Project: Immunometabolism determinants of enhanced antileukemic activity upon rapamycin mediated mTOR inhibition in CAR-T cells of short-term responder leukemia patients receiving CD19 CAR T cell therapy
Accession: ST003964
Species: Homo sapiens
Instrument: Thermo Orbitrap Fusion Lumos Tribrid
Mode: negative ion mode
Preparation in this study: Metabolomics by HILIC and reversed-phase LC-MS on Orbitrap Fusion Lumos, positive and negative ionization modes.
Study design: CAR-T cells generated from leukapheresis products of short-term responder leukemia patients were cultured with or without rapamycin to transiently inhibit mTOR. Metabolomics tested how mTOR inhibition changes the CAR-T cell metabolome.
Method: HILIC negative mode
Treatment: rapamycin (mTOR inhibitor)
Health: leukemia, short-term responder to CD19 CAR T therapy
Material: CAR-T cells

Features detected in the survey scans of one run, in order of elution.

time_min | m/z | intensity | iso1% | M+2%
0.10 | 88.004 | 1.4e5 | - | -
0.10 | 256.846 | 7.6e4 | - | -
0.10 | 112.982 | 6.5e4 | - | -
0.10 | 112.981 | 6.3e4 | - | -
0.10 | 266.925 | 5.2e4 | - | -
0.10 | 281.873 | 5.1e4 | - | -
0.10 | 299.958 | 4.6e4 | - | -
0.10 | 114.920 | 4.4e4 | - | -
0.10 | 244.965 | 4.3e4 | - | -
0.11 | 234.976 | 5.1e5 | 6 | 39
0.11 | 232.975 | 2.7e5 | - | -
0.11 | 291.989 | 1.2e5 | - | -
0.11 | 243.931 | 9.1e4 | - | -
0.11 | 231.979 | 5.9e4 | - | -
0.11 | 71.014 | 5.6e4 | - | -
0.11 | 346.056 | 5.5e4 | - | -
0.11 | 236.888 | 4.6e4 | - | -
0.11 | 236.992 | 4.4e4 | - | -
0.11 | 154.991 | 4.2e4 | - | -
0.11 | 243.899 | 4.1e4 | - | -
0.12 | 201.906 | 5.1e5 | - | -
0.12 | 181.947 | 2.6e5 | - | -
0.12 | 160.935 | 2.2e5 | - | -
0.12 | 196.895 | 1.5e5 | - | -
0.12 | 254.961 | 1.1e5 | - | -
0.12 | 116.010 | 6.7e4 | - | -
0.12 | 212.911 | 6.7e4 | - | -
0.12 | 94.972 | 5.4e4 | - | -
0.12 | 192.959 | 5.1e4 | - | -
0.12 | 303.952 | 4.5e4 | - | -
0.12 | 235.974 | 4.3e4 | - | -
0.12 | 166.984 | 4.2e4 | - | -
0.13 | 375.179 | 1.7e5 | - | -
0.13 | 116.933 | 1.6e5 | - | -
0.13 | 116.933 | 1.5e5 | - | -
0.13 | 219.978 | 7.0e4 | - | -
0.13 | 146.046 | 6.5e4 | - | -
0.13 | 301.906 | 4.5e4 | - | -
0.13 | 345.943 | 4.3e4 | - | -
0.14 | 92.975 | 1.4e5 | - | -
0.14 | 242.966 | 6.5e4 | - | -
0.14 | 258.864 | 4.4e4 | - | -
0.16 | 265.929 | 1.1e5 | - | -
0.16 | 114.921 | 6.8e4 | - | -
0.16 | 159.965 | 4.6e4 | - | -
0.17 | 245.944 | 7.9e4 | - | -
0.17 | 198.983 | 6.4e4 | - | -
0.17 | 116.935 | 5.7e4 | - | -
0.17 | 96.973 | 5.2e4 | - | -
0.19 | 268.942 | 9.6e4 | - | -
0.19 | 141.023 | 6.2e4 | - | -
0.21 | 131.032 | 4.3e4 | - | -
0.22 | 191.020 | 2.7e5 | - | -
0.24 | 215.960 | 7.8e4 | - | -
0.24 | 124.002 | 7.7e4 | - | -
0.24 | 217.960 | 6.6e4 | - | -
0.24 | 141.010 | 4.1e4 | - | -
0.25 | 127.040 | 7.7e4 | - | -
0.25 | 111.009 | 5.6e4 | - | -
0.25 | 278.987 | 5.2e4 | - | -
0.28 | 213.056 | 7.5e4 | - | -
0.29 | 156.005 | 6.0e4 | - | -
0.32 | 99.009 | 1.0e5 | - | -
0.32 | 292.891 | 4.3e4 | - | -
0.32 | 298.047 | 4.3e4 | - | -
0.33 | 88.015 | 8.7e4 | - | -
0.33 | 314.928 | 8.6e4 | - | -
0.33 | 114.921 | 8.0e4 | - | -
0.33 | 407.188 | 5.2e4 | - | -
0.34 | 112.004 | 7.3e4 | - | -
0.34 | 292.946 | 4.2e4 | - | -
0.34 | 393.172 | 4.1e4 | - | -
0.37 | 290.969 | 3.5e5 | - | -
0.37 | 113.994 | 2.6e5 | - | -
0.37 | 89.021 | 1.1e5 | - | -
0.37 | 410.162 | 5.0e4 | - | -
0.39 | 120.057 | 7.0e4 | - | -
0.39 | 328.168 | 6.8e4 | - | -
0.40 | 158.946 | 6.5e4 | - | -
0.40 | 182.997 | 4.2e4 | - | -
0.42 | 232.925 | 2.4e5 | - | -
0.42 | 149.945 | 4.4e4 | - | -
0.42 | 233.924 | 4.3e4 | - | -
0.43 | 485.000 | 5.2e4 | - | -
0.44 | 132.954 | 4.3e4 | - | -
0.45 | 139.897 | 2.1e5 | - | -
0.45 | 196.994 | 1.8e5 | - | -
0.45 | 141.895 | 1.2e5 | - | -
0.45 | 351.135 | 8.1e4 | - | -
0.45 | 234.921 | 5.0e4 | - | -
0.45 | 114.921 | 4.8e4 | - | -
0.46 | 113.994 | 2.3e5 | - | -
0.52 | 288.030 | 4.1e4 | - | -
0.53 | 127.076 | 4.1e4 | - | -
0.54 | 173.004 | 8.5e4 | - | -
0.54 | 156.998 | 7.7e4 | - | -
0.54 | 229.108 | 4.9e4 | - | -
0.54 | 243.180 | 4.2e4 | - | -
0.54 | 452.411 | 4.1e4 | - | -
0.55 | 223.798 | 6.5e4 | - | -
0.55 | 396.147 | 4.8e4 | - | -
0.58 | 112.989 | 1.3e5 | - | -
0.58 | 257.176 | 5.9e4 | - | -
0.58 | 185.046 | 4.6e4 | - | -
0.60 | 187.061 | 4.4e4 | - | -
0.62 | 236.096 | 7.4e4 | - | -
0.63 | 113.994 | 2.0e5 | - | -
0.63 | 204.973 | 4.1e4 | - | -
0.64 | 216.854 | 1.7e5 | - | -
0.64 | 287.970 | 6.1e4 | - | -
0.64 | 112.993 | 4.2e4 | - | -
0.66 | 182.996 | 4.5e4 | - | -
0.67 | 158.942 | 9.0e4 | - | -
0.67 | 341.270 | 5.1e4 | - | -
0.68 | 131.035 | 9.7e4 | - | -
0.68 | 114.990 | 7.1e4 | - | -
0.68 | 346.260 | 5.6e4 | - | -
0.68 | 180.042 | 5.3e4 | - | -
0.68 | 232.979 | 4.1e4 | - | -
0.68 | 286.888 | 4.1e4 | - | -
0.72 | 278.185 | 5.1e4 | - | -
0.73 | 129.056 | 3.8e5 | - | -
0.73 | 405.268 | 5.2e4 | - | -
0.74 | 325.166 | 4.3e4 | - | -
0.75 | 288.010 | 9.6e4 | - | -
0.76 | 114.921 | 4.8e4 | - | -
0.77 | 291.970 | 5.0e4 | - | -
0.77 | 396.147 | 4.1e4 | - | -
0.78 | 263.940 | 4.1e5 | 16 | -
0.78 | 105.960 | 2.5e5 | - | -
0.78 | 256.961 | 1.3e5 | - | -
0.78 | 288.029 | 4.1e4 | - | -
0.78 | 280.953 | 4.1e4 | - | -
0.79 | 356.172 | 1.0e5 | - | -
0.79 | 122.025 | 6.0e4 | - | -
0.80 | 98.949 | 2.6e5 | - | -
0.80 | 158.946 | 9.2e4 | - | -
0.80 | 264.951 | 5.2e4 | - | -
0.80 | 217.108 | 4.2e4 | - | -
0.81 | 287.979 | 2.7e5 | - | -
0.81 | 100.946 | 7.8e4 | - | -
0.81 | 126.905 | 4.5e4 | - | -
0.82 | 323.961 | 8.5e4 | - | -
0.82 | 109.041 | 5.1e4 | - | -
0.83 | 114.920 | 5.3e4 | - | -
0.83 | 285.117 | 4.7e4 | - | -
0.83 | 489.278 | 1.0e5 | - | -
0.83 | 341.179 | 6.0e4 | - | -
0.83 | 461.210 | 5.5e4 | - | -
0.83 | 327.164 | 4.4e4 | - | -
0.84 | 136.991 | 1.1e5 | - | -
0.84 | 239.067 | 8.0e4 | - | -
0.84 | 337.311 | 4.6e4 | - | -
0.84 | 172.106 | 4.3e4 | - | -
0.85 | 265.947 | 1.5e5 | - | -
0.85 | 283.068 | 1.2e5 | - | -
0.85 | 158.947 | 9.8e4 | - | -
0.86 | 287.970 | 6.7e4 | - | -
0.86 | 435.958 | 6.1e4 | - | -
0.87 | 94.981 | 4.7e5 | - | -
0.87 | 113.994 | 2.0e5 | - | -
0.87 | 285.888 | 1.8e5 | - | -
0.87 | 112.990 | 1.4e5 | - | -
0.87 | 156.001 | 1.1e5 | - | -
0.87 | 244.976 | 4.7e4 | - | -
0.87 | 217.854 | 4.2e4 | - | -
0.87 | 287.114 | 4.1e4 | - | -
0.88 | 221.031 | 6.2e4 | - | -
0.88 | 241.181 | 5.0e4 | - | -
0.89 | 160.911 | 9.1e4 | - | -
0.90 | 162.982 | 1.1e5 | - | -
0.90 | 258.864 | 5.9e4 | - | -
0.91 | 298.130 | 3.3e5 | 16 | -
0.91 | 349.242 | 8.9e4 | - | -
0.91 | 305.216 | 6.4e4 | - | -
0.91 | 283.192 | 5.7e4 | - | -
0.92 | 321.211 | 3.0e5 | - | -
0.92 | 116.925 | 8.8e4 | - | -
0.92 | 116.924 | 8.7e4 | - | -
0.92 | 351.221 | 8.6e4 | - | -
0.92 | 158.931 | 7.4e4 | - | -
0.92 | 307.195 | 5.9e4 | - | -
0.93 | 94.981 | 4.7e5 | - | -
0.93 | 187.007 | 3.0e5 | - | -
0.93 | 279.163 | 9.3e4 | - | -
0.93 | 337.205 | 9.1e4 | - | -
0.93 | 179.071 | 7.0e4 | - | -
0.93 | 288.976 | 6.5e4 | - | -
0.93 | 172.991 | 5.6e4 | - | -
0.93 | 159.103 | 5.4e4 | - | -
0.93 | 112.040 | 5.1e4 | - | -
0.93 | 270.216 | 4.6e4 | - | -
0.94 | 168.989 | 7.6e4 | - | -
0.95 | 298.247 | 5.4e4 | - | -
0.96 | 664.308 | 6.5e4 | - | -
0.96 | 659.540 | 6.4e4 | - | -
0.96 | 527.396 | 4.9e4 | - | -
0.96 | 636.278 | 4.8e4 | - | -
0.97 | 353.200 | 6.7e4 | - | -
0.98 | 655.552 | 3.1e5 | 49 | -
